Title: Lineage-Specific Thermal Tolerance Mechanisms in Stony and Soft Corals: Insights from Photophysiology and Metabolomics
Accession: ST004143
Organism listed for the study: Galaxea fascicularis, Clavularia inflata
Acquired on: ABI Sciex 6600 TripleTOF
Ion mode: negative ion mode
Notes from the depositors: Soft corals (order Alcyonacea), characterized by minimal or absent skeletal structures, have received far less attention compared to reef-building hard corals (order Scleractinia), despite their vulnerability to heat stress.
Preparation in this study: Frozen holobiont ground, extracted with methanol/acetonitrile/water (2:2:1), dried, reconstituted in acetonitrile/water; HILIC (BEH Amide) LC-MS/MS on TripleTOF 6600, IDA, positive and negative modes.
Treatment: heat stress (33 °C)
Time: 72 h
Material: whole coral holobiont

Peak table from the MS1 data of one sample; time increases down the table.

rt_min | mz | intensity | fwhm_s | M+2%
8.89 | 108.020 | 2.0e6 | 12 | -
8.89 | 103.015 | 1.9e6 | 8 | -
8.94 | 75.009 | 2.5e6 | 6 | -
8.94 | 89.024 | 7.2e5 | 71 | -
8.97 | 122.036 | 8.7e5 | 5 | -
8.98 | 99.020 | 8.2e6 | 10 | -
8.98 | 82.041 | 4.9e6 | 9 | -
9.00 | 112.015 | 2.4e6 | 8 | -
9.03 | 100.004 | 2.0e6 | 11 | -
9.03 | 113.036 | 1.6e6 | 4 | -
9.04 | 108.020 | 1.7e6 | 3 | -
9.05 | 82.041 | 4.7e6 | 3 | -
9.05 | 121.030 | 8.2e5 | 176 | -
9.07 | 91.030 | 3.1e6 | 8 | -
9.07 | 87.020 | 2.8e6 | 9 | -
9.07 | 75.009 | 2.4e6 | 3 | -
9.10 | 114.020 | 1.4e6 | 9 | -
9.11 | 82.041 | 4.9e6 | 4 | -
9.11 | 100.004 | 2.0e6 | 3 | -
9.12 | 112.015 | 2.5e6 | 5 | -
9.14 | 75.009 | 2.3e6 | 8 | -
9.14 | 82.030 | 2.0e6 | 4 | -
9.14 | 94.981 | 1.3e6 | 43 | -
9.15 | 113.036 | 1.6e6 | 6 | -
9.17 | 114.020 | 1.4e6 | 5 | -
9.18 | 82.030 | 1.8e6 | 5 | -
9.19 | 87.020 | 3.1e6 | 8 | -
9.19 | 103.015 | 1.8e6 | 13 | -
9.22 | 99.020 | 7.8e6 | 8 | -
9.22 | 82.041 | 5.0e6 | 3 | -
9.22 | 258.927 | 7.1e5 | 66 | -
9.23 | 91.030 | 3.1e6 | 3 | -
9.23 | 112.015 | 2.4e6 | 6 | -
9.23 | 103.015 | 1.6e6 | 3 | -
9.25 | 338.893 | 1.8e6 | 67 | -
9.25 | 117.929 | 1.0e6 | 17 | -
9.28 | 114.020 | 1.5e6 | 18 | -
9.28 | 122.036 | 8.6e5 | 3 | -
9.29 | 115.051 | 2.4e6 | 4 | -
9.29 | 100.004 | 2.1e6 | 5 | -
9.29 | 103.015 | 1.9e6 | 5 | -
9.30 | 110.036 | 3.7e6 | 27 | -
9.30 | 194.902 | 6.3e5 | 15 | -
9.31 | 272.883 | 3.3e6 | 80 | -
9.31 | 117.929 | 1.1e6 | 17 | -
9.31 | 203.030 | 6.8e5 | 134 | -
9.32 | 91.030 | 2.9e6 | 13 | -
9.32 | 112.015 | 2.5e6 | 7 | -
9.32 | 98.025 | 2.3e6 | 25 | -
9.32 | 82.030 | 2.1e6 | 8 | -
9.32 | 108.020 | 1.8e6 | 21 | -
9.33 | 113.036 | 1.6e6 | 15 | -
9.33 | 122.036 | 8.8e5 | 5 | -
9.33 | 72.009 | 7.1e5 | 194 | -
9.34 | 273.883 | 7.8e5 | 80 | -
9.39 | 75.009 | 2.3e6 | 14 | -
9.39 | 109.041 | 1.5e6 | 17 | -
9.42 | 82.030 | 2.0e6 | 9 | -
9.44 | 94.981 | 1.2e6 | 15 | -
9.45 | 82.041 | 4.9e6 | 13 | -
9.45 | 122.036 | 8.5e5 | 3 | -
9.50 | 82.041 | 5.0e6 | 3 | -
9.50 | 113.036 | 1.7e6 | 11 | -
9.50 | 350.860 | 5.2e5 | 76 | -
9.52 | 108.020 | 1.6e6 | 17 | -
9.53 | 100.004 | 2.1e6 | 25 | -
9.53 | 124.052 | 1.5e6 | 5 | -
9.54 | 91.030 | 3.0e6 | 9 | -
9.55 | 99.020 | 8.0e6 | 3 | -
9.60 | 114.020 | 1.4e6 | 14 | -
9.60 | 117.929 | 9.7e5 | 13 | -
9.61 | 87.020 | 2.9e6 | 8 | -
9.61 | 115.051 | 2.5e6 | 19 | -
9.61 | 82.030 | 2.0e6 | 3 | -
9.62 | 79.030 | 1.6e6 | 11 | -
9.62 | 124.052 | 1.4e6 | 9 | -
9.62 | 194.902 | 4.7e5 | 7 | -
9.63 | 135.945 | 2.5e6 | 66 | -
9.63 | 103.015 | 1.8e6 | 6 | -
9.64 | 184.938 | 1.2e6 | 61 | -
9.64 | 89.024 | 7.9e5 | 47 | -
9.65 | 202.026 | 3.5e6 | 165 | -
9.65 | 113.036 | 1.6e6 | 11 | -
9.66 | 99.020 | 8.0e6 | 7 | -
9.67 | 137.941 | 9.3e5 | 56 | -
9.70 | 98.025 | 2.1e6 | 4 | -
9.70 | 344.039 | 9.0e5 | 138 | -
9.70 | 186.934 | 5.5e5 | 45 | -
9.71 | 203.023 | 4.0e6 | 174 | -
9.71 | 87.020 | 2.9e6 | 5 | -
9.71 | 122.036 | 9.0e5 | 6 | -
9.72 | 103.015 | 1.6e6 | 3 | -
9.74 | 91.030 | 3.3e6 | 9 | -
9.76 | 103.015 | 1.8e6 | 3 | -
9.77 | 127.948 | 5.4e5 | 98 | -
9.79 | 108.020 | 1.9e6 | 6 | -
9.80 | 114.020 | 1.6e6 | 5 | -
9.81 | 124.052 | 1.5e6 | 7 | -
9.81 | 164.035 | 1.0e6 | 16 | -
9.81 | 86.025 | 8.5e5 | 3 | -
9.82 | 82.041 | 5.5e6 | 19 | -
9.82 | 141.017 | 4.8e6 | 47 | -
9.82 | 177.041 | 1.0e6 | 11 | -
9.83 | 292.892 | 4.2e6 | 11 | -
9.83 | 112.015 | 2.7e6 | 33 | -
9.83 | 155.947 | 2.0e6 | 14 | -
9.83 | 113.036 | 1.9e6 | 3 | -
9.83 | 103.015 | 1.8e6 | 5 | -
9.83 | 208.935 | 1.6e6 | 14 | -
9.83 | 370.869 | 8.1e5 | 11 | -
9.84 | 166.984 | 3.6e6 | 14 | -
9.84 | 79.030 | 2.7e6 | 11 | -
9.84 | 310.902 | 1.1e6 | 11 | -
9.84 | 109.004 | 1.0e6 | 8 | -
9.84 | 86.000 | 9.9e5 | 3 | -
9.84 | 286.911 | 7.7e5 | 13 | -
9.84 | 304.928 | 7.5e5 | 11 | -
9.84 | 227.006 | 7.1e5 | 80 | -
9.84 | 294.888 | 6.4e5 | 11 | -
9.84 | 76.970 | 5.1e5 | 5 | -
9.85 | 173.958 | 3.9e6 | 13 | -
9.85 | 293.891 | 8.8e5 | 11 | -
9.86 | 99.020 | 8.6e6 | 5 | -
9.86 | 234.922 | 1.1e6 | 13 | -
9.86 | 244.961 | 9.3e5 | 11 | -
9.87 | 233.924 | 1.6e6 | 12 | 9
9.87 | 122.036 | 1.3e6 | 5 | -
9.87 | 232.979 | 6.2e5 | 11 | -
9.89 | 110.036 | 4.2e6 | 27 | -
9.89 | 196.994 | 2.9e6 | 15 | -
9.89 | 82.030 | 2.8e6 | 8 | -
9.89 | 113.036 | 2.0e6 | 5 | -
9.89 | 103.015 | 1.7e6 | 11 | -
9.89 | 109.004 | 1.6e6 | 3 | -
9.90 | 210.932 | 6.6e5 | 14 | -
9.91 | 126.971 | 5.6e6 | 7 | -
9.91 | 109.041 | 2.0e6 | 21 | -
9.91 | 256.961 | 7.7e5 | 15 | -
9.92 | 76.970 | 5.8e5 | 5 | -
9.92 | 178.984 | 5.7e5 | 18 | -
9.92 | 246.981 | 5.6e5 | 13 | -
9.93 | 116.025 | 2.4e6 | 5 | -
9.93 | 109.004 | 1.9e6 | 3 | -
9.93 | 124.052 | 1.8e6 | 8 | -
9.94 | 94.981 | 2.1e6 | 23 | -
9.94 | 130.041 | 1.1e6 | 11 | -
9.95 | 82.041 | 5.2e6 | 6 | -
9.95 | 276.943 | 4.7e5 | 19 | -
9.96 | 91.030 | 8.0e6 | 9 | -
9.96 | 87.020 | 7.3e6 | 8 | -
9.97 | 82.030 | 3.1e6 | 5 | -
9.97 | 86.025 | 1.6e6 | 9 | -
9.97 | 89.014 | 1.3e6 | 7 | -
9.97 | 313.931 | 4.9e5 | 26 | -
9.99 | 94.981 | 2.5e6 | 3 | -
9.99 | 109.004 | 1.8e6 | 3 | -
10.01 | 99.020 | 8.0e6 | 3 | -
10.01 | 115.051 | 2.8e6 | 40 | -
10.01 | 118.005 | 1.8e6 | 12 | -
10.02 | 112.015 | 2.8e6 | 7 | -
10.02 | 254.961 | 6.2e5 | 18 | -
10.03 | 89.015 | 2.3e6 | 3 | -
10.03 | 122.000 | 1.3e6 | 11 | -
10.04 | 113.036 | 2.0e6 | 8 | -
10.05 | 126.971 | 7.7e6 | 9 | -
10.05 | 93.009 | 5.3e6 | 15 | -
10.05 | 116.025 | 3.6e6 | 7 | -
10.06 | 82.041 | 5.0e6 | 3 | -
10.06 | 105.046 | 2.3e6 | 11 | -
10.06 | 122.036 | 1.7e6 | 12 | -
10.07 | 118.041 | 1.4e6 | 15 | -
10.09 | 124.052 | 1.9e6 | 13 | -
10.09 | 73.041 | 8.8e5 | 436 | -
10.10 | 99.020 | 8.1e6 | 10 | -
10.10 | 109.041 | 2.5e6 | 11 | -
10.11 | 87.020 | 9.4e6 | 11 | -
10.11 | 118.005 | 2.6e6 | 6 | -
10.12 | 93.009 | 6.1e6 | 4 | -
10.12 | 103.015 | 2.0e6 | 10 | -
10.12 | 155.002 | 8.2e5 | 3 | -
10.13 | 90.010 | 2.7e6 | 17 | -
10.13 | 159.020 | 5.1e5 | 16 | -
10.14 | 106.041 | 9.0e6 | 3 | -
10.14 | 303.233 | 8.5e6 | 4 | -
10.14 | 405.278 | 3.1e6 | 5 | -
10.14 | 301.217 | 3.1e6 | 5 | -
10.14 | 279.233 | 2.1e6 | 5 | -
10.14 | 96.057 | 1.5e6 | 21 | -
10.14 | 281.249 | 1.3e6 | 6 | -
10.14 | 327.233 | 1.2e6 | 3 | -
10.14 | 546.401 | 1.1e6 | 3 | -
10.14 | 403.262 | 1.1e6 | 6 | -
10.14 | 412.249 | 1.1e6 | 3 | -
10.14 | 275.202 | 1.1e6 | 5 | -
10.14 | 277.217 | 1.0e6 | 5 | -
10.14 | 486.250 | 7.9e5 | 4 | -
10.14 | 253.217 | 7.9e5 | 7 | -
10.14 | 470.255 | 5.8e5 | 3 | -
10.14 | 286.181 | 5.2e5 | 4 | -
10.14 | 601.361 | 5.1e5 | 3 | -
10.14 | 391.262 | 4.6e5 | 7 | -
10.15 | 94.981 | 4.3e6 | 10 | -
10.16 | 82.041 | 5.1e6 | 7 | -
10.16 | 105.046 | 3.1e6 | 6 | -
10.16 | 74.025 | 1.2e6 | 43 | -
10.16 | 136.023 | 8.7e5 | 19 | -
10.16 | 358.880 | 5.1e5 | 16 | -
10.17 | 109.041 | 2.5e6 | 5 | -
10.19 | 82.030 | 4.1e6 | 13 | -
10.20 | 336.899 | 1.5e6 | 17 | 16
10.21 | 112.015 | 3.1e6 | 8 | -
10.21 | 120.031 | 5.1e5 | 8 | -
10.22 | 99.020 | 9.4e6 | 6 | -
10.22 | 82.030 | 4.6e6 | 4 | -
10.22 | 118.041 | 2.4e6 | 7 | -
10.22 | 94.030 | 6.3e5 | 36 | -
10.22 | 194.940 | 5.5e5 | 25 | -
10.23 | 116.025 | 6.2e6 | 13 | -
10.23 | 120.057 | 2.3e6 | 20 | -
10.23 | 106.005 | 2.0e6 | 15 | -
10.23 | 120.020 | 1.5e6 | 19 | -
10.23 | 281.249 | 1.0e6 | 3 | -
10.23 | 279.233 | 9.7e5 | 3 | -
10.23 | 272.883 | 6.5e5 | 8 | -
10.23 | 256.236 | 5.6e5 | 3 | -
10.24 | 116.929 | 3.6e6 | 5 | -
10.24 | 109.041 | 3.0e6 | 7 | -
10.24 | 300.968 | 5.0e5 | 12 | -
10.25 | 258.921 | 2.1e6 | 12 | -
10.25 | 339.927 | 7.4e5 | 10 | -
10.25 | 257.925 | 5.4e5 | 13 | -
10.25 | 343.899 | 5.4e5 | 10 | -
10.26 | 86.025 | 1.9e6 | 26 | -
10.26 | 276.932 | 1.3e6 | 12 | -
10.27 | 94.981 | 8.7e6 | 9 | -
10.27 | 76.970 | 2.6e6 | 4 | -
10.27 | 95.980 | 5.6e5 | 9 | -
10.28 | 198.954 | 5.7e5 | 13 | -
10.33 | 103.015 | 4.1e6 | 6 | -
10.34 | 107.037 | 2.3e6 | 5 | -
10.35 | 86.000 | 3.1e6 | 18 | -
10.35 | 104.025 | 1.7e6 | 13 | -
10.37 | 99.020 | 8.7e6 | 9 | -
10.39 | 87.020 | 5.9e6 | 5 | -
10.42 | 121.004 | 3.2e6 | 15 | -
10.43 | 103.015 | 4.4e6 | 11 | -
10.44 | 107.036 | 3.1e6 | 9 | -
10.44 | 184.938 | 5.6e5 | 41 | -
10.45 | 134.000 | 6.6e6 | 21 | -
10.45 | 109.004 | 6.6e6 | 96 | -
10.45 | 87.020 | 5.3e6 | 5 | -
10.45 | 188.398 | 2.8e6 | 23 | -
10.46 | 118.005 | 7.4e6 | 76 | -
10.46 | 137.941 | 4.5e6 | 26 | -
10.46 | 139.938 | 7.4e5 | 21 | -
10.46 | 161.914 | 5.7e5 | 17 | -
10.47 | 305.820 | 7.7e5 | 19 | -
10.49 | 377.804 | 1.3e6 | 19 | -
10.51 | 79.030 | 8.0e6 | 3 | -
10.51 | 122.000 | 6.6e6 | 16 | -
10.51 | 121.004 | 3.6e6 | 34 | -
10.51 | 304.812 | 1.2e6 | 20 | -
10.54 | 136.943 | 2.7e6 | 26 | -
10.54 | 109.942 | 6.2e5 | 23 | -
10.55 | 184.000 | 1.0e6 | 17 | -
10.56 | 122.000 | 6.7e6 | 29 | -
10.60 | 87.020 | 6.0e6 | 9 | -
10.61 | 96.970 | 7.4e5 | 56 | -
10.62 | 110.940 | 3.9e6 | 38 | -
10.64 | 120.057 | 2.6e6 | 29 | -
10.66 | 82.030 | 3.6e6 | 10 | -
10.71 | 94.981 | 4.9e6 | 5 | -
10.71 | 94.005 | 2.0e6 | 51 | -
10.73 | 89.015 | 4.7e6 | 22 | -
10.74 | 102.010 | 3.0e6 | 69 | -
10.80 | 103.015 | 4.7e6 | 15 | -
10.82 | 94.981 | 7.4e6 | 11 | -
10.83 | 112.015 | 3.1e6 | 35 | -
10.83 | 120.057 | 2.8e6 | 30 | -
10.83 | 74.004 | 1.0e6 | 69 | -
10.83 | 166.984 | 4.6e5 | 21 | -
10.85 | 87.020 | 8.2e6 | 25 | -
10.86 | 103.015 | 4.7e6 | 5 | -
11.01 | 82.030 | 3.6e6 | 6 | -
11.04 | 87.020 | 6.9e6 | 20 | -
11.04 | 82.030 | 3.8e6 | 5 | -
11.04 | 121.004 | 2.9e6 | 3 | -
11.05 | 149.998 | 7.5e5 | 10 | -
11.15 | 103.015 | 5.9e6 | 4 | -
11.20 | 82.030 | 3.6e6 | 7 | -
11.22 | 122.000 | 6.5e6 | 13 | -
11.22 | 94.981 | 4.5e6 | 5 | -
11.22 | 121.004 | 3.3e6 | 9 | -
11.25 | 82.030 | 3.6e6 | 5 | -
11.29 | 122.000 | 6.3e6 | 5 | -
11.33 | 93.009 | 9.3e6 | 3 | -
11.38 | 94.981 | 3.6e6 | 11 | -
11.42 | 103.015 | 6.9e6 | 15 | -
11.42 | 82.030 | 3.4e6 | 9 | -
11.43 | 99.020 | 9.0e6 | 9 | -
11.43 | 122.000 | 7.0e6 | 8 | -
11.44 | 87.020 | 5.0e6 | 6 | -
11.46 | 122.000 | 6.9e6 | 13 | -
11.47 | 121.004 | 3.4e6 | 9 | -
11.49 | 87.020 | 5.1e6 | 3 | -
11.50 | 93.009 | 9.4e6 | 21 | -
11.50 | 103.015 | 7.0e6 | 7 | -
11.52 | 99.020 | 9.1e6 | 5 | -
11.53 | 87.020 | 5.2e6 | 3 | -
11.63 | 103.015 | 7.7e6 | 7 | -
11.63 | 87.020 | 5.3e6 | 7 | -
11.64 | 121.004 | 3.5e6 | 18 | -
11.64 | 82.030 | 3.4e6 | 5 | -
11.65 | 94.981 | 4.1e6 | 11 | -
11.72 | 94.981 | 3.6e6 | 17 | -
11.72 | 82.030 | 3.6e6 | 4 | -
11.76 | 103.015 | 7.4e6 | 13 | -
11.76 | 117.929 | 3.0e6 | 36 | -
11.78 | 90.010 | 7.5e6 | 53 | -
11.78 | 82.030 | 3.4e6 | 15 | -
11.85 | 122.000 | 7.0e6 | 12 | -
11.89 | 103.015 | 7.9e6 | 9 | -
11.91 | 87.020 | 4.7e6 | 5 | -
11.96 | 103.015 | 8.2e6 | 5 | -
